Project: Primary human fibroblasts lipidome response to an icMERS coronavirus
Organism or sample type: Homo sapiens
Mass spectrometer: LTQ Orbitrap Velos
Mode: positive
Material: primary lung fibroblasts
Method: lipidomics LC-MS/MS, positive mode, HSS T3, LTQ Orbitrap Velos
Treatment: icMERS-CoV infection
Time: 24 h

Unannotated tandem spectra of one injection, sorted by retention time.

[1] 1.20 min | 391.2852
71.0868  8.4
113.0863  15.7
148.9523  100.0
167.0120  20.8
260.9830  14.2
270.1758  1.6
279.1322  88.5
292.9763  1.5
305.9407  1.7
331.1482  2.9
333.0233  2.0
373.1978  1.8
374.0821  2.5
382.9122  2.9

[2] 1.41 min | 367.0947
205.1876  4.5
207.1765  4.0
223.1215  6.4
253.2085  5.9
255.1803  5.4
293.2625  5.4
307.0337  9.6
309.0754  100.0
323.2163  15.2
331.3481  4.5
332.2815  5.4
340.1856  40.5
349.2585  43.7
350.3318  8.3

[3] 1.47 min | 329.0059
174.9299  11.0
177.0040  6.6
187.1967  4.4
198.9738  9.5
213.1154  4.7
226.1017  4.0
227.2228  5.9
251.0227  75.1
253.0436  100.0
269.0746  15.8
287.0957  7.0
293.1826  8.4
294.2643  5.8
311.0610  12.6

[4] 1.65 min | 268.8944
137.1116  6.1
141.1135  5.4
151.0895  7.2
169.0428  5.0
192.0882  5.1
197.2032  6.9
209.1974  28.9
215.2265  7.2
221.1780  6.4
223.2769  28.5
233.2400  21.3
250.1383  12.7
251.2542  100.0
252.1193  10.4

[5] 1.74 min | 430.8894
197.2077  20.2
199.1013  15.8
245.1328  15.1
271.2282  17.5
316.0641  16.4
319.0212  55.3
321.0146  100.0
342.1746  56.3
343.1283  34.7
370.3456  17.5
373.1130  19.1
395.2925  20.5
396.1879  15.2
413.3592  33.8

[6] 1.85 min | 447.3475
141.0890  20.6
211.1068  6.1
289.1916  43.4
307.1607  21.8
359.3943  6.7
371.4232  6.3
393.2945  6.0
403.2887  13.9
404.2257  5.0
428.9746  11.3
430.2881  14.1
431.1296  100.0
432.2372  5.0
438.2997  12.2

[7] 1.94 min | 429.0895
271.2921  30.1
319.0225  94.7
319.9135  15.3
323.2890  11.9
341.0684  100.0
346.9727  16.9
359.0382  10.8
368.9561  23.4
371.0468  13.6
376.8759  17.7
402.2050  14.1
407.1005  21.2
411.2324  27.5
412.0276  11.0

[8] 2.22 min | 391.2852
71.0993  8.6
113.1196  29.9
148.9432  100.0
166.9272  17.8
261.0225  14.5
279.0549  74.0
280.0819  1.7
316.3096  1.5
320.9745  1.6
330.9673  2.4
347.1249  2.1
349.2531  1.5
373.4111  4.4
374.4368  2.0

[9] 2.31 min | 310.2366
128.9537  46.9
202.9218  22.5
228.9003  9.6
236.1434  4.9
310.2351  100.0

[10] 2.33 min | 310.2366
97.0355  15.9
138.9409  13.2
207.0431  17.1
219.0662  7.5
224.0810  13.0
230.8979  8.0
247.0717  12.9
250.0383  14.3
265.0807  21.9
266.9879  13.6
267.8546  7.9
275.3245  28.5
292.0975  90.4
292.7511  100.0

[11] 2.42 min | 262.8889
95.1118  5.9
132.0451  14.4
145.1359  14.8
159.2070  6.0
175.0863  21.5
180.7953  18.1
189.1801  11.2
204.1891  18.5
219.0292  7.3
221.0597  5.1
245.1561  100.0
249.1707  9.9

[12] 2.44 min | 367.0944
129.0518  7.6
220.1482  5.4
241.2025  10.8
242.0182  4.4
253.2072  7.4
277.0699  8.0
279.1277  15.0
307.3430  3.7
308.0029  9.5
309.0885  100.0
339.2660  6.1
340.1624  36.1
349.2313  23.5
350.1326  4.1

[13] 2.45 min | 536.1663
147.0650  13.1
149.0451  67.6
167.0537  11.4
221.0843  13.1
223.0644  10.2
281.0513  100.0
299.0620  97.8
326.9646  11.8
341.0168  15.5
344.9781  21.3
359.0290  12.2
415.0368  43.3
436.3703  7.3
460.9012  8.4

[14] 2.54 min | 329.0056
118.1026  1.9
175.0596  3.9
177.0477  1.4
187.2401  2.0
207.0182  1.3
209.1913  3.7
211.1890  1.5
251.0681  32.5
253.0283  100.0
269.0860  8.1
283.3334  4.8
285.2666  1.6
311.0948  13.8
312.1322  4.3

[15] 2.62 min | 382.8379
127.0128  8.8
146.8624  9.8
160.9840  9.6
164.9207  100.0
174.0151  12.7
257.1291  32.7
284.8706  21.9
289.2272  9.2
301.1192  23.9
327.0776  15.2
353.3042  8.7

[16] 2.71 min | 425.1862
160.0429  100.0
208.0964  11.3
217.0634  13.1
243.7536  6.0
287.7197  6.4
290.3228  6.2
330.9445  6.2
335.1059  44.9
367.1310  30.9

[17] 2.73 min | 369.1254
116.0706  8.1
160.0429  31.6
161.0466  16.6
162.0387  100.0
176.0707  6.4
202.0331  5.6
203.0815  5.7
208.0973  7.9
217.0644  9.8
218.0680  8.6
219.0593  39.4
222.0381  16.3
236.0529  8.3
337.1031  27.3

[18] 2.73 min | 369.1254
114.0595  2.9
115.9917  3.5
160.0167  52.4
161.0219  38.3
162.0282  100.0
208.1040  21.2
209.1205  7.8
210.1065  4.8
232.1015  1.9
233.0822  2.9
234.1708  5.6
336.1946  7.4
337.1724  22.2
351.2812  2.5

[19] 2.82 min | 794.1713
350.1778  21.0
354.0915  3.4
355.1148  5.2
428.2304  10.4
429.1475  100.0
544.2175  7.1
588.0714  11.0
646.3227  4.6
716.3785  8.7
717.4727  3.0
718.7419  3.5
720.1468  44.7
776.7674  2.9
777.7271  5.4

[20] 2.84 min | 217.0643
115.9959  8.5
125.0201  9.5
127.9784  4.4
145.0981  5.4
155.0105  11.9
156.0262  18.8
157.0414  43.1
171.0388  29.2
172.0510  31.3
173.1335  41.6
175.1669  9.8
189.1246  13.7
199.1641  100.0
200.2040  4.3

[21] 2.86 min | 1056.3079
433.2825  20.4
555.5092  20.1
561.5756  24.3
775.7360  100.0
839.3691  19.1
927.6472  23.1
948.5306  27.9
964.6205  29.6
974.6144  19.2
977.3779  25.7
993.6979  17.4
1003.7723  24.9
1011.7355  39.2
1026.2953  22.4

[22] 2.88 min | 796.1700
183.9576  11.2
352.0748  12.4
429.0690  26.0
430.3708  23.8
431.0822  100.0
590.0315  19.7
718.0784  12.4
720.4668  16.9
722.2465  64.4
751.5737  10.2
761.0030  11.9
761.6653  11.3
778.5755  10.2
779.5369  15.9

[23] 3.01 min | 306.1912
97.0647  7.7
107.8760  3.1
115.0660  2.8
115.0750  12.2
125.0599  4.4
154.1401  3.2
164.8971  3.4
174.0387  100.0
260.1649  4.4

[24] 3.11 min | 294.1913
97.0371  4.5
99.0197  9.9
100.9714  49.0
113.0583  3.4
121.0799  15.4
123.0914  38.4
131.0306  6.9
157.1157  3.2
181.0797  44.2
220.1343  31.1
231.0107  100.0
249.2116  6.1
276.1884  87.8
277.1595  8.6

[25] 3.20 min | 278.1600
101.0310  7.8
115.1054  8.0
125.0608  6.6
137.0774  5.5
204.0914  7.9
215.1117  100.0
222.2003  5.4
233.1415  24.5
236.2957  7.2
243.2122  28.0
246.0738  8.9
250.2689  16.6
260.1282  78.4
261.2036  33.4

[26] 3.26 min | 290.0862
106.0280  19.0
107.0987  7.8
139.1322  10.3
155.1013  4.3
169.2112  6.1
208.1775  6.1
209.1266  11.2
213.0207  3.5
227.0725  29.8
230.2604  5.2
232.2372  6.8
245.0844  16.6
248.2659  6.5
273.1070  100.0

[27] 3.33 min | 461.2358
123.0423  19.0
128.9536  100.0
137.0576  12.5
181.0832  24.6
195.0999  18.3
200.9363  6.5
255.1207  23.3
269.1350  8.1
275.0240  6.7
313.1595  7.3
338.1148  8.2
390.0088  5.7
400.0585  5.6
461.2339  8.0

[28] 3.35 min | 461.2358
181.0787  29.5
195.0399  100.0
197.1847  39.1
239.1470  29.1
253.1245  56.0
255.1244  77.1
308.1355  25.9
387.3873  56.7
401.3706  23.3
405.3032  53.5
417.0410  51.7
443.2734  57.9
444.4591  65.4
451.8200  34.3

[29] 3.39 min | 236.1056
97.0885  6.4
150.0317  1.0
177.0555  0.8
178.0630  11.7
179.1072  0.7
219.1024  17.3
236.1051  100.0

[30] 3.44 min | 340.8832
112.8849  2.1
128.9536  100.0
162.0499  5.0
234.9180  31.6
267.3340  2.0
270.7468  2.0
340.8816  15.3

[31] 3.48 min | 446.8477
141.0600  13.8
149.0294  6.3
289.1540  14.6
307.3096  4.9
349.3510  4.2
360.9563  4.9
386.9012  7.0
402.1837  8.7
414.3301  5.7
424.4890  9.0
426.4189  4.4
429.1051  15.2
429.8501  12.4
431.1451  100.0

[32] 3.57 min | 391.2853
71.0463  9.0
113.0446  21.7
149.0619  100.0
166.9103  22.0
258.3043  2.1
259.1555  3.0
261.0300  8.3
279.1627  89.2
293.1005  1.8
310.1328  1.3
313.2246  3.4
359.3452  2.4
373.2005  4.9
374.1696  2.8

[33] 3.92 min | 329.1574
122.9785  11.4
136.9738  24.9
165.0394  2.4
181.0305  15.1
182.9461  27.8
195.0354  18.5
197.0096  36.4
237.0944  4.2
239.1131  9.3
251.0102  4.1
253.0092  8.1
255.0797  100.0
271.2326  2.7
311.2063  4.0

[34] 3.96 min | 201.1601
57.9983  20.0
99.1214  77.4
101.1057  27.4
101.9931  20.4
115.0842  14.5
131.0517  12.0
138.1461  50.4
145.1049  25.6
156.1319  84.0
159.9891  15.8
173.1166  22.5
181.0716  17.5
183.0916  100.0
184.2021  49.0

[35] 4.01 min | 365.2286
139.0182  18.3
184.0670  14.7
244.0310  16.2
252.2913  13.2
268.2746  18.8
284.1732  14.4
300.8043  12.5
302.2520  72.3
307.1583  16.3
312.1720  12.4
319.1579  26.2
347.2124  100.0
348.1592  34.6
355.9512  31.5

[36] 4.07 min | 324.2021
139.1365  15.0
152.1335  26.6
173.1208  28.2
196.1470  16.4
212.2535  15.5
237.2119  19.4
247.1163  16.1
264.2296  20.5
267.2985  15.3
278.1466  22.1
289.2083  54.2
293.1606  18.3
306.2502  100.0
307.1682  56.1

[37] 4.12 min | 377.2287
147.0383  27.8
229.0847  38.8
271.1560  35.8
274.0800  32.8
280.2025  30.6
297.3602  31.7
308.1592  33.5
313.2566  24.2
314.2222  47.7
319.2623  24.2
342.2803  44.0
345.2580  45.4
359.4329  100.0
360.2762  54.8

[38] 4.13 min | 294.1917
101.0591  46.9
116.9990  30.3
121.1009  55.0
123.0809  100.0
140.1437  57.9
148.0751  29.7
279.3082  32.8

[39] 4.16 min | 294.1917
99.0450  6.5
101.1054  41.5
121.0715  22.8
123.0788  40.2
131.0645  18.5
141.1877  6.0
181.0949  30.3
220.1914  29.6
231.0389  100.0
236.0610  8.7
249.2103  41.9
259.2085  6.0
276.1508  93.9
277.1210  18.6

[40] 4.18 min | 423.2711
115.0640  13.1
197.1328  21.4
329.3332  15.6
338.1370  14.4
342.1305  29.1
347.3452  25.3
360.3549  13.0
365.3663  43.4
377.3566  14.8
378.3766  11.1
391.3984  21.7
405.2618  100.0
406.1818  19.8
414.8016  22.6

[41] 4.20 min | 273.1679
82.1168  6.1
139.0368  6.9
140.0266  5.2
141.0278  7.5
171.0098  6.8
173.1008  11.0
183.2015  12.7
185.1511  8.3
199.0795  8.1
211.1733  7.6
213.0251  9.3
240.9901  10.0
255.2445  100.0
256.1075  37.2

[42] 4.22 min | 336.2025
115.1204  79.2
123.0971  99.6
141.1008  33.2
169.1242  26.9
173.1902  25.8
219.1366  45.5
224.2021  26.1
239.1927  35.2
273.1847  58.0
290.3228  28.1
291.2161  85.4
301.1032  51.5
318.2132  100.0
319.1965  90.1

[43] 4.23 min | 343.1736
123.0417  62.4
137.0575  19.2
138.0652  8.2
181.0837  49.9
183.0630  32.4
195.0993  26.6
197.0792  16.9
197.1151  12.8
211.0943  25.3
240.2330  15.8
255.1205  100.0
255.1576  21.6
269.1363  27.3
343.1742  67.5

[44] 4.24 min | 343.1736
122.9277  15.8
137.0523  17.4
181.0900  17.3
183.0627  6.6
195.0724  25.6
197.1370  11.7
211.1646  14.1
225.0727  4.9
240.2187  17.8
243.0870  8.2
255.1145  100.0
269.2127  31.1
283.1499  6.8
325.2821  10.2

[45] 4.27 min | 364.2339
97.1347  12.4
99.0789  13.2
113.0954  24.4
115.0514  20.2
123.1129  18.2
169.1146  56.4
251.1379  24.1
261.1101  11.7
290.2768  11.6
301.1833  35.4
319.3036  12.4
328.7803  14.2
346.3809  100.0
347.2886  26.2

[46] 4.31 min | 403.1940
123.0418  60.8
137.0576  52.1
138.0653  9.2
139.0732  9.7
181.0838  37.3
183.0631  25.1
195.0995  41.7
197.0789  81.0
197.1151  18.4
211.0945  30.8
255.1207  80.2
271.1150  32.7
329.1584  57.5
403.1979  100.0

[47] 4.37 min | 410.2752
94.9759  19.6
97.0786  39.0
101.0365  14.4
115.0727  13.9
123.0098  56.5
139.0902  13.2
141.0140  21.9
157.0553  18.2
239.2070  16.1
295.2415  44.7
329.2071  74.0
347.1561  61.5
365.3479  21.8
392.3452  100.0

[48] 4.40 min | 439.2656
140.0510  42.7
233.1786  26.2
307.1687  32.7
354.6974  26.8
361.3672  25.6
363.2806  53.7
365.2009  28.8
379.3002  50.4
381.2770  53.1
393.3875  34.4
394.3366  35.4
395.4467  23.8
421.3150  100.0
422.3522  48.3

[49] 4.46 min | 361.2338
123.0415  64.6
137.0573  51.9
139.0736  41.4
155.0682  76.6
183.0632  19.7
195.0993  44.6
197.0789  100.0
211.0945  30.2
213.1089  41.3
255.1201  78.3
269.1357  38.2
271.1133  42.9
287.1453  51.1
329.1571  24.4

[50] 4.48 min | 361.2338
151.0763  23.6
155.0162  27.4
195.0261  20.0
197.0504  49.1
211.1142  48.0
213.1312  28.7
229.1274  21.7
237.1285  17.2
255.1983  43.6
266.7458  28.6
271.1368  22.9
287.2438  100.0
298.3523  38.5
343.3392  27.8

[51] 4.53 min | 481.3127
123.0128  17.4
157.0924  37.6
181.0153  11.1
215.0063  19.6
291.2093  6.8
295.2490  6.8
329.2721  6.5
353.2519  19.4
361.2341  9.5
369.2407  71.8
387.1783  60.5
405.1991  100.0
423.3285  31.6
463.1634  29.0

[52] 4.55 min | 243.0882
74.0807  2.9
111.0991  3.2
138.1281  6.7
141.1586  2.8
155.1381  3.7
165.0849  3.8
183.2060  78.5
185.0986  3.6
197.1232  9.1
207.2059  2.8
211.0932  5.5
215.1638  10.5
225.2050  52.1
226.1828  100.0

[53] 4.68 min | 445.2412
136.9963  14.7
181.0215  28.9
182.9538  9.9
195.0421  60.7
239.1795  11.6
253.1320  56.2
255.2570  19.2
297.2284  12.3
311.2472  55.4
313.2683  30.2
371.2190  100.0
385.2480  27.6
427.3344  11.4
429.1055  78.4

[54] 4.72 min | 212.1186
56.0601  17.4
108.0438  16.2
109.9434  6.0
126.0689  9.3
136.1147  17.0
138.1668  9.9
149.0252  13.1
150.1645  11.9
152.1304  9.2
154.0442  16.1
171.0144  17.8
180.2141  12.2
194.1183  100.0
195.0838  36.9

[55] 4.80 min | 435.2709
322.9599  8.5
329.1633  13.2
334.2764  9.6
347.2749  8.4
351.2514  71.6
372.3326  9.4
375.3597  14.4
377.3126  17.3
389.2163  100.0
390.4314  13.4
399.4243  9.0
401.2937  8.0
407.1123  8.2
417.3062  42.6

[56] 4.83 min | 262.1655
147.8964  26.6
149.0598  100.0
158.9444  30.8
164.9212  30.7
180.1268  27.4
248.9148  31.8

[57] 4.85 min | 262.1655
69.0580  5.5
123.1582  8.4
127.0735  7.8
139.0710  5.6
171.1310  14.6
179.1030  11.4
199.2317  11.2
202.1778  15.1
206.1310  4.8
219.1168  7.1
226.9848  44.9
234.2380  9.7
244.2245  100.0
245.2075  55.6

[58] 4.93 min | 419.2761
195.0661  32.5
227.0395  24.8
253.2197  27.1
271.1372  40.6
293.1161  25.5
345.2707  50.1
356.2855  36.5
359.0743  25.1
361.8703  22.8
363.2623  23.7
373.3439  28.6
374.2938  50.3
384.4082  50.0
401.2767  100.0

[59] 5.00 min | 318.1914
99.0643  11.3
113.0052  29.1
137.0670  10.8
154.9936  8.9
156.9873  16.0
171.1516  9.5
179.1468  11.4
209.1187  10.9
255.2169  28.1
259.1144  8.1
273.0399  31.3
283.3126  13.5
300.3018  38.5
301.1603  100.0

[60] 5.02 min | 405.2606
97.0071  6.9
111.0244  8.0
123.0565  15.4
137.0101  9.9
167.1773  10.4
225.1645  20.5
247.1555  6.9
304.1847  100.0
309.2507  32.1
325.1976  64.4
343.1804  98.9
361.2841  11.5
388.3115  44.9
389.1913  18.6

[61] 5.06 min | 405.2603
109.0464  34.6
197.1224  33.9
304.2431  100.0
320.1326  52.9
330.2279  34.2
331.2175  76.2
342.3733  47.9
345.3194  70.1
347.3394  65.5
360.1893  38.3
368.9801  28.8
370.2895  53.1
387.1538  95.9
396.8868  28.9

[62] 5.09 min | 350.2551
127.9210  19.7
128.9132  18.1
143.8723  22.2
144.1668  15.4
199.1319  16.6
205.9589  19.0
221.0535  17.4
256.0974  21.6
292.2025  100.0

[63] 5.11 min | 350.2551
99.0609  10.1
141.0477  21.7
151.1758  14.5
187.1700  15.9
215.9525  7.8
220.1475  7.5
239.1675  7.2
245.2556  7.4
273.1429  9.9
287.2761  22.6
292.1733  100.0
306.3019  11.5
332.1666  45.1
333.1740  37.6

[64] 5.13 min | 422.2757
98.9581  13.5
113.0492  22.8
121.0421  13.5
127.0918  12.3
171.0575  15.0
325.2840  36.8
337.1912  15.0
348.2607  22.7
359.4002  28.9
364.3283  15.3
377.2452  28.6
404.2751  100.0
405.3212  28.1
413.6608  16.3

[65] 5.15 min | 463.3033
123.0182  14.5
141.0890  11.4
172.2109  12.3
295.2757  16.0
305.1808  26.7
327.1526  17.2
387.3360  14.3
400.3134  11.3
403.3315  26.5
405.4204  21.3
419.8985  15.9
445.3365  46.4
446.2563  100.0
454.3748  14.1

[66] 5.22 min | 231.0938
118.9588  13.3
135.0799  14.7
149.1044  10.2
157.0801  14.3
159.0850  12.9
169.0065  16.8
175.1273  100.0
185.2092  70.2
189.0862  25.7
196.1869  12.1
199.1225  14.3
203.1542  14.6
213.2207  83.5
214.2015  10.9

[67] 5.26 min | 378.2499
99.1213  26.0
111.0361  38.0
113.0900  18.3
139.0889  17.9
157.2049  13.0
199.2187  16.9
236.9557  27.2
265.3257  16.3
292.3160  16.7
315.2514  20.5
333.3035  50.3
346.2853  14.4
360.2926  100.0
361.4215  28.1

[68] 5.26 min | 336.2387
95.0846  46.6
140.1437  100.0
222.8832  44.1
252.9480  41.2
252.9675  40.0
268.1940  35.4
275.8214  39.5

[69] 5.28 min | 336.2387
85.0986  15.6
95.0444  13.5
101.1308  13.1
121.0913  10.5
122.9866  29.7
125.0717  7.6
139.0879  12.4
220.2138  7.1
262.3213  12.7
263.3106  9.3
273.1790  98.4
277.2294  7.1
318.3257  100.0
319.3778  16.0

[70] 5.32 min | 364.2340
99.0584  31.4
113.0480  31.4
227.1301  44.9
248.0869  26.2
265.1480  22.9
283.2958  41.0
292.2502  50.3
301.2256  21.6
319.2114  100.0
320.3307  44.7
329.2802  26.5
332.3420  19.6
346.2062  84.7
347.2315  73.5

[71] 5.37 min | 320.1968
99.0648  31.5
101.1033  12.5
115.0323  22.4
125.1365  25.0
139.0997  24.5
143.1448  13.8
157.1593  15.7
195.1302  16.5
237.2545  35.6
241.2947  14.6
257.2784  13.6
275.2162  12.4
302.2169  100.0
303.2071  63.7

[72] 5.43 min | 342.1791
140.9326  11.4
178.9330  37.7
180.1887  17.6
208.0169  13.1
211.7784  11.2
256.0696  9.6
257.1526  27.4
265.2534  22.8
279.2475  10.5
282.2177  11.6
297.2248  60.6
324.3477  68.9
325.2735  100.0
326.2890  9.0

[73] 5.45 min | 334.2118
109.0439  3.4
113.0304  5.2
121.1585  3.7
169.1909  4.3
249.1768  3.2
251.1784  18.4
260.2478  9.8
271.2449  5.9
275.2571  3.3
288.9162  7.0
292.3226  5.7
293.2166  5.5
316.2228  100.0
317.2188  5.2

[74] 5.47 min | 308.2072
101.0303  21.1
181.1461  2.7
208.2311  2.2
232.9765  3.8
247.1035  2.0
250.1940  4.4
258.2570  4.1
262.3292  3.4
263.0863  5.4
273.2261  4.4
274.1923  2.8
290.2354  43.5
291.2776  100.0
293.3365  2.5

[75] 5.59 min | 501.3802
102.8938  3.0
123.0415  13.2
179.1052  3.9
181.0832  8.5
182.1904  100.0
195.1004  9.5
237.1099  5.5
239.1273  3.0
255.1192  11.8
295.1524  7.6
301.1774  3.4
330.9268  3.3
353.1988  4.1
455.8505  3.4

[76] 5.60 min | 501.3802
181.1789  7.1
182.1533  100.0
195.1711  9.7
253.1848  7.2
311.2615  14.8
427.3658  22.3
438.2607  7.2
441.2301  16.3
443.2477  6.4
456.3727  20.2
465.4008  6.4
466.2446  6.4
483.5658  8.1
484.3314  17.4

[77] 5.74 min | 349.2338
101.9336  48.2
108.0008  47.3
143.0685  83.1
169.9983  53.3
209.8721  47.6
258.3247  54.1
291.1561  100.0
318.1803  85.6
340.7296  50.5

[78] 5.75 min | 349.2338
161.0175  9.4
167.0853  10.2
207.1395  9.6
221.2310  13.9
247.2470  16.2
265.1225  9.6
273.2778  22.9
277.2295  11.1
289.2111  14.5
291.2549  28.1
305.2896  11.0
313.0699  12.5
331.3076  100.0
332.3112  11.0

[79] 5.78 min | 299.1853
138.1671  8.8
167.0813  53.2
197.0846  6.1
198.1601  29.8
199.0841  6.4
211.2356  15.4
225.1310  34.0
237.1632  5.6
239.1388  40.7
253.2026  18.2
257.2228  6.3
263.1982  24.0
267.2560  9.6
281.2071  100.0

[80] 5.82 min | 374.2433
153.0865  15.1
195.1610  17.3
251.2116  18.2
254.2035  25.7
271.1019  16.1
291.2659  43.2
292.3334  14.9
293.2902  23.3
300.2377  32.3
311.2506  100.0
329.2459  55.5
339.2390  22.5
356.3443  68.4
357.2921  87.5

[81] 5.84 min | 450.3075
157.0528  6.5
278.8470  7.2
292.3658  6.4
365.3008  7.2
373.2509  9.2
387.3085  20.7
391.3295  9.3
392.3170  100.0
393.4749  7.4
405.2946  13.0
408.1750  6.8
415.1768  7.1
432.2966  40.7
433.3222  14.9

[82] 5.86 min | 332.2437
113.0599  100.0
123.1171  45.6
131.1555  26.8
151.1105  44.1
169.1221  42.0
216.2358  28.0

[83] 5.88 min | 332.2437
113.0259  21.2
123.0026  11.2
151.0368  39.0
169.1280  100.0
209.1740  14.5
244.1958  14.5
251.1653  10.7
258.2607  28.6
269.2426  24.8
272.1492  15.3
285.3246  21.6
287.1586  14.9
314.1847  86.6
315.2610  68.0

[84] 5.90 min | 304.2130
113.0676  12.2
125.1008  13.6
127.1381  9.4
159.1375  8.5
169.1636  26.7
211.1846  100.0
219.2070  9.0
237.2321  19.4
251.2636  39.2
258.2695  18.8
259.0030  9.6
269.3031  18.0
286.3067  57.2
287.2466  52.4

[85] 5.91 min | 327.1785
98.9840  54.3
123.0415  15.8
137.0574  11.3
174.9926  21.1
177.0891  17.8
179.1047  4.5
197.0782  9.4
211.0950  7.3
221.1141  7.5
235.1316  7.9
239.1258  10.5
253.1414  25.5
295.1512  11.8
327.1771  100.0

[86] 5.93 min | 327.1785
123.1000  16.4
137.0500  12.3
163.2100  10.9
177.1553  25.5
197.2238  11.7
235.2174  16.9
239.2813  19.9
251.0713  100.0
253.2304  21.8
267.2686  25.2
291.3267  16.0
299.3292  7.6
309.2578  56.2
310.2027  9.0

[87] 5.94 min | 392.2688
149.0232  2.1
289.2028  6.7
290.2061  4.7
292.2024  100.0
307.2134  17.6
308.2166  11.8
373.2594  4.4
374.2645  5.4

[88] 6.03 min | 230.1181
108.9702  2.6
123.9656  2.8
135.0584  3.8
145.0024  2.5
147.1819  3.1
173.1555  3.7
177.1955  21.0
188.1591  2.1
193.1836  12.0
196.1180  4.6
198.2136  8.6
202.1386  4.1
212.2260  64.7
213.2054  100.0

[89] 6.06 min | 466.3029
109.1356  2.8
287.2669  2.4
369.3007  2.5
378.4647  3.3
381.2941  4.9
393.4140  6.0
403.3954  9.2
408.3731  16.8
419.3138  21.1
420.4305  3.0
421.3645  5.5
423.2644  2.7
448.2716  30.4
449.3143  100.0

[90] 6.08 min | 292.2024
108.0568  5.7
168.9964  12.2
180.1125  8.1
208.2028  9.4
209.1346  15.6
233.2240  12.1
234.1401  16.2
248.1873  11.7
249.1712  5.6
257.2577  11.0
260.2913  17.1
264.1693  11.5
274.1712  100.0
275.1451  67.8

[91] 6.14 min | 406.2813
99.0854  13.0
122.9604  7.0
138.8321  5.6
276.2135  15.5
304.1991  100.0
322.2267  5.5
343.2388  13.9
346.2079  9.5
348.2867  11.0
361.3466  13.3
370.2798  10.6
388.3267  45.3
389.2313  12.4
390.2447  4.7
